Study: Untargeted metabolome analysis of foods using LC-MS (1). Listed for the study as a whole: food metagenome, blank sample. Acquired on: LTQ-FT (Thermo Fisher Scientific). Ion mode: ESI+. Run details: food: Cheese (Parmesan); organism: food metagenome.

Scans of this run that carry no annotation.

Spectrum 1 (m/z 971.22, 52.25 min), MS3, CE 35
strong (>30%): 914.590 953.837 957.148
medium (5-30%): 567.624 772.266 794.284 810.524 841.262 886.038 886.767 905.461 906.139 918.594 921.430 935.843 948.629 953.014 954.768

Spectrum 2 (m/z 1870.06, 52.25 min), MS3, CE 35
strong (>30%): 1842.152
medium (5-30%): 1835.286
weak (<5%): 1853.147

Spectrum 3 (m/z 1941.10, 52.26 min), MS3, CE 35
strong (>30%): 1818.147 1830.982 1900.282 1905.461 1912.799 1923.165 1924.278 1927.257 1935.328 1938.408
medium (5-30%): 1805.429 1859.774 1862.743 1873.944 1906.185 1913.508 1917.086 1921.818

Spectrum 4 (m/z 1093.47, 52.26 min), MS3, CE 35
strong (>30%): 853.037 861.411 868.393 961.868 971.509 1019.659 1028.770 1036.456 1057.650 1070.388 1076.077 1079.331
medium (5-30%): 454.407 879.484 896.762 981.569 1028.014 1080.016

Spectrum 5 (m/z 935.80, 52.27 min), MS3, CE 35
strong (>30%): 870.628 879.051 886.346 918.440
medium (5-30%): 454.179 465.493 654.209 695.920 700.625 730.631 765.235 850.338 862.079 862.733 912.745 921.618 922.249 926.763

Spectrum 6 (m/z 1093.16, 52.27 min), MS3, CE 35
strong (>30%): 861.074 937.240 961.751 971.236 998.272 1007.977 1011.264 1027.851 1035.108 1036.387 1057.664 1070.194 1075.877 1079.296
medium (5-30%): 831.623 892.236 893.131 1043.505

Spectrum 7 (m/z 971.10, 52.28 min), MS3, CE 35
strong (>30%): 635.407 825.367 875.064 877.719 886.120 905.654 906.371 914.574 921.595 935.685 948.643 953.220 953.903 957.177
medium (5-30%): 820.937 832.584 853.648 962.432

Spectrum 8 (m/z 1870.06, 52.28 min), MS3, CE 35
strong (>30%): 1842.048 1865.908 1867.448
medium (5-30%): 776.744 1499.563 1620.045 1756.411 1771.203 1778.716 1781.831 1783.146 1816.636 1825.076 1841.430 1842.865 1852.210 1853.167 1861.162

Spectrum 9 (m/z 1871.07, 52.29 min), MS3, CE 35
strong (>30%): 1842.017
medium (5-30%): 1770.913 1843.086 1853.062
weak (<5%): 1825.104 1826.192

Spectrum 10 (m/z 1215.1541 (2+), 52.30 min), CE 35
strong (>30%): 1093.235 1870.098 1941.121
medium (5-30%): 489.236 560.421 953.413 971.137 1109.684 1476.915 1623.885 1770.981 1871.120 1931.186 1942.212 1947.269 1985.576
weak (<5%): 659.347 1996.574

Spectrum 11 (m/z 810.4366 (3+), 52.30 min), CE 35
strong (>30%): 935.725 971.117 1093.333
medium (5-30%): 245.205 489.277 560.474 739.184 886.263 926.883 953.551 971.735 1966.336 1970.980 1973.617 1982.490 1991.863
weak (<5%): 850.612 1904.357

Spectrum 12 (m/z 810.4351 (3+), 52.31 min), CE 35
strong (>30%): 935.790 971.312 1093.448
medium (5-30%): 245.183 489.305 560.362 738.909 739.553 886.273 926.959 953.458 1951.033
weak (<5%): 962.363 1084.492 1968.788 1983.590
